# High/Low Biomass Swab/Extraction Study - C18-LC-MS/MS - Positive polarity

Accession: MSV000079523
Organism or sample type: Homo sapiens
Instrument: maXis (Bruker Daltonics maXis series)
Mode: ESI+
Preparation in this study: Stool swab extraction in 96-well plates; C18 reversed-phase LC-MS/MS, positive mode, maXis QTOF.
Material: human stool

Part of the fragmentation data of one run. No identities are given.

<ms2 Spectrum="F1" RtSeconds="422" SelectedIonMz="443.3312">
<mz_values>144.9907 188.9191 195.0983 195.1233 212.0845 229.9363 234.0821 276.1349 295.9270 306.9518 343.3364 346.2418 349.8248 350.1856 358.0836 359.0173 376.7289 382.2635 386.2036 417.2564 441.1982 443.3326</mz_values>
<intensity_values>48 42 50 54 48 39 57 74 42 55 73 39 58 50 78 49 50 51 41 39 51 100</intensity_values>
</ms2>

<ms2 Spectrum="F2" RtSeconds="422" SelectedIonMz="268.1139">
<mz_values>83.9768 101.0551 125.1174 155.0391 167.0674 172.1000 176.1195 180.0568 186.1091 186.9730 187.0029 195.1261 200.1290 202.1027 211.1272 215.1443 222.1469 228.1130 239.1465 243.1106 266.2573 268.1153</mz_values>
<intensity_values>45 35 42 28 34 42 47 50 56 32 36 44 55 28 31 42 43 47 39 33 39 100</intensity_values>
</ms2>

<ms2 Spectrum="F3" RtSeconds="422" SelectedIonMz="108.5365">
<mz_values>80.9420 89.5994 96.0111 97.0307 98.5124</mz_values>
<intensity_values>65 23 59 48 100</intensity_values>
</ms2>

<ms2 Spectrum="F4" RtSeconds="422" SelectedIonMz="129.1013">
<mz_values>84.0789 110.9119 118.0049 118.0351 129.1030</mz_values>
<intensity_values>7 100 47 73 61</intensity_values>
</ms2>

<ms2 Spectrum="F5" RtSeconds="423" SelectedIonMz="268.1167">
<mz_values>81.0690 82.0278 98.9879 101.0590 154.0948 170.1057 172.0956 176.1220 185.1288 186.1099 191.0016 194.0832 194.1330 195.1205 203.1469 211.0665 225.2363 226.1533 226.2519 232.2120 236.1092 249.1460</mz_values>
<intensity_values>34 43 74 54 38 51 71 73 46 56 41 52 54 43 100 51 33 68 34 33 41 86</intensity_values>
</ms2>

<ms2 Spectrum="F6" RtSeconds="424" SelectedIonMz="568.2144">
<mz_values>89.0601 103.0373 113.1298 148.9628 213.1106 223.9848 224.0652 246.1018 254.1009 255.0959 267.0526 318.9624 321.2817 337.1072 338.0993 351.2801 359.3148 360.7484 501.2755 525.1818 553.4006 565.3377</mz_values>
<intensity_values>19 26 22 20 24 21 20 23 22 21 21 20 19 100 20 21 19 22 23 20 30 22</intensity_values>
</ms2>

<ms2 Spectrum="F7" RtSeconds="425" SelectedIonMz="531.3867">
<mz_values>90.9729 135.0779 138.1055 159.0832 172.0963 186.1151 203.0622 214.0843 245.9244 253.1541 254.1040 286.1187 291.1946 315.2065 337.1171 338.1071 361.0434 396.7184 407.1684 409.8659 473.2743 531.3875</mz_values>
<intensity_values>8 9 12 9 9 12 12 9 9 9 11 9 9 11 8 13 9 10 10 8 10 100</intensity_values>
</ms2>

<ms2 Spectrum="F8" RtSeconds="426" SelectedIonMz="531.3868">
<mz_values>133.0865 197.0083 217.0385 217.0912 254.0993 273.0089 273.1830 301.2144 317.2998 338.1109 359.2137 366.1540 403.9306 412.1031 415.9908 464.1151 485.0379 519.0180 528.4318 529.1541 529.4103 531.3850</mz_values>
<intensity_values>13 11 11 14 15 14 11 15 10 10 14 10 20 12 16 14 11 11 10 10 12 100</intensity_values>
</ms2>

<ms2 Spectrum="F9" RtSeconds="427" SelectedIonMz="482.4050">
<mz_values>117.0911 133.0873 138.1009 165.1126 172.0902 220.0275 239.1530 254.0947 267.1700 271.2730 272.2702 283.1761 302.2229 313.2014 335.1089 337.1061 338.1138 353.9875 422.2958 465.3800 466.3698 466.4022</mz_values>
<intensity_values>34 41 29 35 28 24 34 25 30 23 29 63 26 29 35 100 34 28 24 49 24 24</intensity_values>
</ms2>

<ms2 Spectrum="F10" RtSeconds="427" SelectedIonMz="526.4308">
<mz_values>107.0661 127.1518 130.0852 133.0853 154.0901 166.0592 187.1174 195.1236 212.0886 213.0965 219.0966 227.2373 261.1200 262.9298 280.1474 325.2035 327.2025 337.1021 338.1020 376.9069 425.9235 510.4094</mz_values>
<intensity_values>39 31 36 100 32 41 39 51 39 31 30 33 47 33 39 32 33 83 39 33 44 49</intensity_values>
</ms2>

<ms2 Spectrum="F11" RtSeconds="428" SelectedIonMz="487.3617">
<mz_values>105.0351 153.0899 186.1099 194.0809 216.0673 228.8287 231.1745 250.8126 254.0972 317.0380 333.2047 337.0993 341.1120 351.2810 352.3251 368.7916 375.2069 403.0523 405.2706 444.2362 485.0995 487.3598</mz_values>
<intensity_values>6 9 6 7 7 8 10 6 13 7 6 7 6 6 7 9 6 12 7 8 8 100</intensity_values>
</ms2>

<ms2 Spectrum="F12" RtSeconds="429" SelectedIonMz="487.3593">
<mz_values>139.0434 171.0643 173.0777 186.1126 200.0760 239.1316 239.2362 241.1404 245.0991 251.1244 254.1024 273.1733 316.1501 328.2008 337.1090 337.1467 360.6737 438.9594 445.1586 467.2001 485.1218 487.3601</mz_values>
<intensity_values>25 21 22 43 31 27 26 25 27 23 28 30 25 24 43 28 30 22 25 26 23 100</intensity_values>
</ms2>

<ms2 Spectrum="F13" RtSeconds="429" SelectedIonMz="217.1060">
<mz_values>99.1199 105.0327 108.0538 109.0980 110.0970 111.0797 133.9333 153.9693 158.0814 171.0357 172.0903 174.9871 184.1162 189.1546 192.9994 193.1209 199.1490 203.1304 208.8372 211.2056 217.1067</mz_values>
<intensity_values>36 41 23 30 40 34 58 20 41 26 28 39 46 31 23 50 34 24 27 41 100</intensity_values>
</ms2>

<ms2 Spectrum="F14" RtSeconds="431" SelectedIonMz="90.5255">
<mz_values>79.0183 88.0231 89.0059</mz_values>
<intensity_values>100 95 90</intensity_values>
</ms2>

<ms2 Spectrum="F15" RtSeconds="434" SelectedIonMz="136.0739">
<mz_values>95.0609 111.1111 117.9597 136.0778</mz_values>
<intensity_values>40 31 52 100</intensity_values>
</ms2>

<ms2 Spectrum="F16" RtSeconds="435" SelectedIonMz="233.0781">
<mz_values>87.0416 101.0691 105.0350 146.0749 172.0969 173.0984 175.1052 190.1071 192.0799 193.0599 200.1967 211.0205 211.1707 221.0638 223.1082 228.0081 231.1047 231.1440 233.0779</mz_values>
<intensity_values>14 20 18 18 48 9 15 26 19 16 19 22 18 27 17 17 15 8 100</intensity_values>
</ms2>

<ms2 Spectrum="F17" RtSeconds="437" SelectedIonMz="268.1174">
<mz_values>84.0844 89.9386 98.9833 101.0592 127.0710 135.0802 137.1353 172.1058 173.1036 186.1119 188.1222 203.1387 208.1078 210.8877 211.2054 212.1427 222.1530 227.1293 229.2209 239.0853 266.1829 268.1142</mz_values>
<intensity_values>21 25 26 23 19 22 20 31 27 41 26 19 22 20 24 31 32 18 19 33 20 100</intensity_values>
</ms2>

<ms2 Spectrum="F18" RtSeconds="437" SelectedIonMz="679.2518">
<mz_values>167.1858 233.0766 289.8369 321.2146 336.9895 337.1040 338.1083 339.1041 340.1649 365.0629 365.1354 365.1909 365.4124 366.1372 367.1499 391.2844 399.0386 544.9249 565.3102 620.1027 642.0630 677.4844</mz_values>
<intensity_values>5 5 6 6 5 46 22 10 6 10 100 6 5 20 6 5 5 5 5 6 6 11</intensity_values>
</ms2>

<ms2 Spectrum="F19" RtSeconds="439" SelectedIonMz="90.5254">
<mz_values>79.0164 88.0219</mz_values>
<intensity_values>100 84</intensity_values>
</ms2>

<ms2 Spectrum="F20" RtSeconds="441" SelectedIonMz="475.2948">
<mz_values>95.0841 164.9208 172.0979 177.0706 186.1095 188.1166 251.0449 252.0637 289.1465 295.2127 307.1095 309.1258 363.1725 363.2186 364.1749 365.1292 419.2375 420.2490 421.6705 454.5486 459.9478 475.2920</mz_values>
<intensity_values>22 17 23 18 20 21 100 20 17 22 64 24 46 18 33 21 29 20 21 20 25 29</intensity_values>
</ms2>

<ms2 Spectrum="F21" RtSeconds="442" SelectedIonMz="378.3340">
<mz_values>131.0894 133.0865 156.0509 165.1304 172.0972 234.1097 251.1336 263.1135 266.1699 269.2603 290.0772 291.9766 293.1702 313.2013 313.2717 336.2015 337.1062 337.3216 361.3004 361.3268 369.2495 376.3203</mz_values>
<intensity_values>49 63 73 40 68 49 71 67 53 52 69 49 35 100 71 81 95 52 81 51 65 65</intensity_values>
</ms2>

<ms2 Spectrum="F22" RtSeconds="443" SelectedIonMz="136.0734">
<mz_values>94.0651 96.1301 97.0602 104.9027 116.9728 117.9533 136.0750</mz_values>
<intensity_values>24 17 20 18 4 20 100</intensity_values>
</ms2>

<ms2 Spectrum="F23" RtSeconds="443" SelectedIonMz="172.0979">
<mz_values>109.0980 112.0752 114.0922 135.0757 172.1002</mz_values>
<intensity_values>77 59 45 60 100</intensity_values>
</ms2>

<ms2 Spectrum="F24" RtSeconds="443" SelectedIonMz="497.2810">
<mz_values>172.1164 217.0796 220.0925 240.1350 249.1308 266.1086 267.1540 288.9206 292.9629 337.1686 364.9682 365.1733 385.1579 385.2789 398.0267 431.2003 441.2033 457.3258 473.5041 479.3539 494.1886 497.2756</mz_values>
<intensity_values>52 40 61 40 42 51 42 44 50 54 41 45 51 47 46 43 42 46 55 54 44 100</intensity_values>
</ms2>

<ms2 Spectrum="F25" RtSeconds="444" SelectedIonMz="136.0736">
<mz_values>86.9546 136.0732</mz_values>
<intensity_values>26 100</intensity_values>
</ms2>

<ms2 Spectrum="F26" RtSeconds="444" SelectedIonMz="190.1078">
<mz_values>79.0201 87.0436 108.0538 124.0104 130.0871 136.1037 144.0708 147.0957 149.0845 150.1010 151.0794 151.1674 166.9804 171.1007 179.9905 190.1109</mz_values>
<intensity_values>25 27 25 27 58 31 26 35 29 38 19 19 21 21 30 100</intensity_values>
</ms2>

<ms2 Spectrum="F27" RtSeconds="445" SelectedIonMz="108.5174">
<mz_values>97.5211 98.0118 106.0461</mz_values>
<intensity_values>100 94 43</intensity_values>
</ms2>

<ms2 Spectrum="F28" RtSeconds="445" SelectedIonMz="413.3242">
<mz_values>95.0920 107.0888 149.1258 176.1541 182.1522 184.0947 186.1126 222.8828 254.0948 276.9886 279.0738 291.1316 300.0392 305.0015 313.2064 318.0442 332.3017 350.3351 370.7185 384.1403 394.3465 413.3212</mz_values>
<intensity_values>24 37 22 29 27 27 25 21 24 21 21 21 27 21 26 20 22 20 22 20 21 100</intensity_values>
</ms2>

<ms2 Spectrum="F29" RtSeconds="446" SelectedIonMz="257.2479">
<mz_values>85.0609 85.0957 120.0810 138.0776 158.0768 163.0804 175.1133 180.9894 196.9749 199.1091 211.0755 214.8007 215.1534 216.0500 240.0856 240.1351 240.2150 251.9536 255.1035</mz_values>
<intensity_values>90 70 61 81 66 72 51 79 54 69 73 25 46 70 69 57 100 63 54</intensity_values>
</ms2>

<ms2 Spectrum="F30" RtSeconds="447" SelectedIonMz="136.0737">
<mz_values>94.0633 119.0679 136.0764</mz_values>
<intensity_values>7 11 100</intensity_values>
</ms2>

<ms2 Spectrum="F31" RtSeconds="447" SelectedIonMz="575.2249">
<mz_values>105.0717 132.9880 172.0955 186.1207 198.1262 231.0838 233.0798 244.9621 260.9028 261.1176 297.2938 337.1044 338.1143 345.0301 365.1380 366.1374 371.1702 395.2154 413.3756 468.7786 507.2413 573.3914</mz_values>
<intensity_values>25 23 31 21 22 22 19 28 18 30 23 100 31 19 40 21 20 21 22 21 18 25</intensity_values>
</ms2>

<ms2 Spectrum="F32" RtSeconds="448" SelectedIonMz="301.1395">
<mz_values>95.0823 132.0314 216.9302 218.8672 236.1250 241.1527 243.0831 260.1134 281.2068 281.2635 282.1745 283.1438 283.1706 286.0283 299.2578 301.1429</mz_values>
<intensity_values>50 63 42 11 47 55 55 47 42 33 43 38 30 39 51 100</intensity_values>
</ms2>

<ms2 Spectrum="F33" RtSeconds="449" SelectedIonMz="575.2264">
<mz_values>172.0954 176.9993 233.0808 259.1329 261.1049 302.2054 322.0702 337.1048 341.0711 365.1331 365.1921 366.1447 367.0217 369.3029 378.3285 429.1915 435.0562 448.2802 543.7835 573.1414 573.3889 573.4794</mz_values>
<intensity_values>29 30 33 34 100 34 33 80 30 82 54 49 26 31 31 26 32 31 30 29 35 39</intensity_values>
</ms2>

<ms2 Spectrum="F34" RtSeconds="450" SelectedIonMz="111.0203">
<mz_values>87.0008 88.0051 89.0039 93.0306 97.0092 97.0268 99.0163 100.0124 100.0782 104.9820 109.0252</mz_values>
<intensity_values>46 48 50 51 41 49 40 100 32 8 45</intensity_values>
</ms2>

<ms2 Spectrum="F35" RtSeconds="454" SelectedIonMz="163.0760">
<mz_values>105.0370 115.9578 117.9639 163.0734</mz_values>
<intensity_values>78 14 42 100</intensity_values>
</ms2>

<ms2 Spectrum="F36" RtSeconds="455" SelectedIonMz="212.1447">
<mz_values>97.1032 105.0318 130.0874 149.0576 152.9569 153.1045 160.9896 169.0857 170.0981 170.1915 177.1210 189.1298 191.0953 195.1181 197.8127 202.9404 212.1425</mz_values>
<intensity_values>32 34 34 27 29 51 32 39 28 33 22 41 32 37 28 25 100</intensity_values>
</ms2>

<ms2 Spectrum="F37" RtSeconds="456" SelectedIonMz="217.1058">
<mz_values>87.0491 143.0035 153.9372 158.0810 158.1968 160.9897 175.0975 176.0933 176.9545 195.0542 195.1069 200.0646 201.1065 217.1062</mz_values>
<intensity_values>21 33 25 32 5 39 21 20 28 20 32 25 28 100</intensity_values>
</ms2>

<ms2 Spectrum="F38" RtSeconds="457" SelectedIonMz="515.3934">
<mz_values>134.0931 186.0175 197.9331 204.1006 232.1337 238.1149 261.1083 267.1571 270.2009 307.1265 309.1542 323.2310 324.9562 337.1100 405.3064 419.2209 443.2350 477.2405 493.8393 513.3087 513.3672 515.3937</mz_values>
<intensity_values>12 24 16 14 17 12 14 12 13 14 16 15 14 15 12 14 16 12 18 14 16 100</intensity_values>
</ms2>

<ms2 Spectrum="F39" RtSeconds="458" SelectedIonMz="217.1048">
<mz_values>80.9546 135.0571 136.0571 158.0757 160.1054 161.9826 162.0914 163.0268 165.1713 172.0954 185.0912 198.0953 199.1656 217.1024</mz_values>
<intensity_values>10 23 16 20 7 8 24 18 14 16 11 16 16 100</intensity_values>
</ms2>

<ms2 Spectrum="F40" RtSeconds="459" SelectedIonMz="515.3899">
<mz_values>212.0923 230.2170 251.0643 254.1230 262.1405 267.1595 267.1679 271.1362 303.1221 312.0448 324.2253 337.1099 338.1181 351.2545 371.8022 373.2335 400.2109 422.2957 471.3386 473.3782 497.2513 515.3915</mz_values>
<intensity_values>21 18 20 17 15 19 31 18 20 15 16 15 20 14 16 20 23 17 15 15 15 100</intensity_values>
</ms2>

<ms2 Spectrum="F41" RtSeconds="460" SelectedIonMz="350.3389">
<mz_values>165.1660 185.0775 187.1117 209.2623 225.1230 225.1946 234.0791 237.2227 251.1901 275.1183 279.1496 282.0471 299.2367 307.2689 308.2595 308.3363 322.3162 333.1642 333.3032 333.3098 348.2610 350.3403</mz_values>
<intensity_values>19 19 20 20 30 32 21 19 22 23 20 26 28 27 28 40 20 21 22 26 24 100</intensity_values>
</ms2>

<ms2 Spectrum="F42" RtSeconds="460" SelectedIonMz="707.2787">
<mz_values>156.1378 250.8908 254.1038 261.1144 263.0875 315.2487 327.7609 328.0813 335.1886 337.0898 365.1364 365.1774 366.1323 367.1395 393.0596 395.1339 407.3377 455.1974 475.3047 487.6768 499.9368 645.2502</mz_values>
<intensity_values>9 10 16 9 14 15 12 11 9 11 100 16 26 10 9 9 9 11 11 11 12 9</intensity_values>
</ms2>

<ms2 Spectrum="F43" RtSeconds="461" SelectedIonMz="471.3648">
<mz_values>130.0964 155.0515 158.0840 164.9821 181.1282 192.1078 213.0062 228.9936 235.7917 243.0858 244.1222 252.1362 261.1143 262.1048 274.1496 297.9895 357.0272 372.9796 412.2034 459.8411 469.3647 471.3661</mz_values>
<intensity_values>13 12 12 12 14 11 14 11 10 14 12 11 12 10 10 12 10 10 11 13 32 100</intensity_values>
</ms2>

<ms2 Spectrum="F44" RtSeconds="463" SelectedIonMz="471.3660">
<mz_values>80.9456 85.0992 135.1124 136.0686 172.1030 175.1130 205.0216 217.1085 225.1110 241.1399 268.1194 301.1623 313.1341 382.3062 400.1747 428.3225 431.2655 456.1734 469.1479 469.3288 469.3730 471.3652</mz_values>
<intensity_values>15 21 14 12 27 16 16 20 13 12 14 19 13 12 12 12 20 12 15 25 52 100</intensity_values>
</ms2>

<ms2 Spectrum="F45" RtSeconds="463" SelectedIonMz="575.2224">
<mz_values>140.1198 185.0991 195.1455 208.0789 219.0639 231.0864 234.0760 248.1616 259.1359 261.1116 262.1080 301.2106 302.2293 306.0329 314.2187 315.3121 333.1713 337.1050 365.1318 406.3231 409.3344 573.6741</mz_values>
<intensity_values>53 40 47 36 53 38 42 45 34 67 43 37 46 36 42 47 40 100 75 35 36 36</intensity_values>
</ms2>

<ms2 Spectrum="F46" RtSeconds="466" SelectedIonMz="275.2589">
<mz_values>101.1152 109.0668 111.0545 128.0209 129.0555 135.1172 153.0947 171.1370 189.0643 230.0904 230.9961 234.1007 239.1715 241.0446 241.1372 243.7965 252.1745 257.2432 258.1163 258.2569 259.0435 259.0786</mz_values>
<intensity_values>49 67 47 63 46 78 75 57 52 63 50 45 34 54 34 42 47 100 52 51 53 10</intensity_values>
</ms2>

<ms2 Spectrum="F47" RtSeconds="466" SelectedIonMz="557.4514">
<mz_values>116.9943 169.1152 170.1449 173.0723 188.1114 227.1983 238.8242 243.9238 253.1004 263.1523 265.1364 268.1296 301.2097 302.2169 319.2365 328.1790 338.1028 414.1600 416.2505 427.3445 513.3536 554.3311</mz_values>
<intensity_values>18 19 21 16 18 19 16 18 17 20 19 16 100 73 17 17 20 19 17 18 18 21</intensity_values>
</ms2>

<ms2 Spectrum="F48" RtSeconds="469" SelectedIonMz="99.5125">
<mz_values>98.0026</mz_values>
<intensity_values>100</intensity_values>
</ms2>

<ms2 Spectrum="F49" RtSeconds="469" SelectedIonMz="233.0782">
<mz_values>82.9434 87.0491 107.9772 147.0859 149.1062 151.1109 157.0484 172.0956 172.1371 173.0961 174.0833 175.1026 177.0125 188.1058 189.0340 189.1106 191.1007 217.1320 233.0807</mz_values>
<intensity_values>16 19 17 17 13 15 16 72 16 28 15 18 9 17 9 17 6 14 100</intensity_values>
</ms2>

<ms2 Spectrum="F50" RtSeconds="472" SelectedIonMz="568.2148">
<mz_values>87.0751 165.0973 172.0983 211.1217 219.0701 253.1353 254.0999 265.2511 287.2130 297.2868 336.1880 337.1053 338.1105 340.2824 349.2046 351.2547 365.1311 367.3725 433.9666 513.5069 519.8655 566.2657</mz_values>
<intensity_values>7 8 15 8 8 8 14 8 7 8 9 100 13 9 8 10 13 9 9 8 9 9</intensity_values>
</ms2>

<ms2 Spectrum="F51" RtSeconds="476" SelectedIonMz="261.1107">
<mz_values>85.0389 109.0626 150.0181 151.0989 157.0685 172.0981 174.1543 175.0975 184.0919 186.1152 186.1451 190.1320 201.1291 217.1416 222.0524 232.1186 244.1196 251.7738 259.1491 261.1132</mz_values>
<intensity_values>8 5 7 3 9 5 6 8 7 14 11 5 8 9 6 8 6 7 5 100</intensity_values>
</ms2>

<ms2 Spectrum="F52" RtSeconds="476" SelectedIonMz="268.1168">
<mz_values>105.1308 172.0971 175.9799 176.9916 184.8804 186.1129 187.1158 187.1392 191.9842 196.0802 207.1454 210.1090 212.1051 213.0472 229.2408 237.8298 239.1685 242.0891 242.1262 248.1245 250.1266 268.1172</mz_values>
<intensity_values>11 47 25 25 27 97 49 21 21 30 20 28 20 13 16 9 23 28 17 29 23 100</intensity_values>
</ms2>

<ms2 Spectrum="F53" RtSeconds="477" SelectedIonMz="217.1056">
<mz_values>80.9422 113.9605 129.8337 131.9788 133.9274 157.0436 158.0818 160.0930 169.0885 169.9842 175.0738 176.1145 183.1032 190.0799 194.1362 200.1125 210.1004 211.0669 217.1062</mz_values>
<intensity_values>14 15 4 28 20 23 19 15 7 15 24 10 24 17 30 14 21 14 100</intensity_values>
</ms2>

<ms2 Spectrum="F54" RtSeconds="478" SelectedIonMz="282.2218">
<mz_values>97.0739 109.1000 121.1050 137.0097 143.1010 163.1437 164.1101 167.9193 186.1154 197.1088 199.0872 199.1713 200.1321 205.1244 210.1234 210.1897 224.0804 225.1591 247.2460 264.1628 265.1784 282.2226</mz_values>
<intensity_values>12 12 16 18 17 12 16 12 16 12 11 11 11 18 13 12 16 15 12 14 13 100</intensity_values>
</ms2>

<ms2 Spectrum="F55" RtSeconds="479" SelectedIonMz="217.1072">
<mz_values>129.9309 134.9369 136.0732 156.9736 158.0799 171.1134 172.0979 174.8763 175.0972 177.1051 215.0948 217.1038</mz_values>
<intensity_values>29 22 24 12 36 24 24 17 21 22 26 100</intensity_values>
</ms2>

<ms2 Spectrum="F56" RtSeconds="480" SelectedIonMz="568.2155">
<mz_values>87.0397 106.0808 108.9276 169.1995 171.0874 172.0953 187.1063 187.1444 188.0621 219.1759 251.1650 254.1002 299.2575 309.7729 327.9483 337.1057 338.1089 340.3261 389.4379 415.2731 478.2874 545.3701</mz_values>
<intensity_values>13 11 13 13 12 17 11 17 11 11 16 14 13 12 12 100 22 12 11 12 11 12</intensity_values>
</ms2>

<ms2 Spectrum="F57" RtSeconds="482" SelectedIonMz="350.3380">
<mz_values>83.0866 89.0602 97.0661 164.9312 178.9037 197.1674 209.1101 217.0766 224.2352 227.1384 233.0797 233.1070 234.0064 234.1828 246.1272 251.2030 252.1272 304.2690 304.9769 308.3386 334.3123 350.3389</mz_values>
<intensity_values>38 35 42 46 30 36 42 42 44 50 54 37 34 51 36 38 51 29 24 77 51 100</intensity_values>
</ms2>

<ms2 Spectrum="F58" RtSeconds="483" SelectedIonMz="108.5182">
<mz_values>91.5314 98.0106 105.5206</mz_values>
<intensity_values>100 22 84</intensity_values>
</ms2>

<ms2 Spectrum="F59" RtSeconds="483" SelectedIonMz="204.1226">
<mz_values>101.0613 124.0303 130.0831 144.1042 157.0013 161.9626 161.9828 162.9128 169.0885 173.0829 176.0803 178.1282 186.1099 189.0863 189.1847 204.1218</mz_values>
<intensity_values>42 4 58 42 31 39 16 24 47 45 25 24 44 31 11 100</intensity_values>
</ms2>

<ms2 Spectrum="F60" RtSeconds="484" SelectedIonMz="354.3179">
<mz_values>96.8957 99.0614 103.0395 113.0744 115.9707 117.0720 125.1398 127.0946 139.0981 149.0820 163.0802 169.1375 245.2328 275.2539 278.1344 310.3123 313.2050 313.2932 331.3071 338.3427 349.3085 354.3189</mz_values>
<intensity_values>19 34 15 31 17 20 17 15 17 17 15 15 16 15 17 16 17 21 69 16 28 100</intensity_values>
</ms2>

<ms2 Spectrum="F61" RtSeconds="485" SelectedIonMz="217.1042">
<mz_values>135.9296 136.0479 158.0775 169.9893 174.9607 175.1237 177.1238 187.0847 199.0619 201.1093 217.1048</mz_values>
<intensity_values>36 24 30 19 36 16 36 37 24 21 100</intensity_values>
</ms2>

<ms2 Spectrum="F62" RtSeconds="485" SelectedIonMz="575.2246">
<mz_values>107.9711 132.0107 167.0547 184.0649 231.1290 242.8413 261.1104 308.1482 319.2862 337.1041 338.1093 341.1852 365.1404 365.1944 438.1930 466.2420 484.9810 509.2872 529.9044 572.5374 573.4195 573.4590</mz_values>
<intensity_values>29 41 33 31 31 36 39 41 31 91 56 31 77 43 28 30 30 31 31 28 100 28</intensity_values>
</ms2>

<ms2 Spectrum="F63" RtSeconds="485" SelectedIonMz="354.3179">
<mz_values>85.0497 90.9766 95.0201 103.0596 113.0746 127.0933 130.0896 131.0870 131.1029 149.0988 162.1014 184.0619 237.1492 243.2155 261.2236 295.2766 296.1528 314.2874 331.3011 332.3082 349.3006 354.3138</mz_values>
<intensity_values>25 23 20 21 20 20 23 20 29 19 20 28 22 25 27 38 33 22 100 51 33 77</intensity_values>
</ms2>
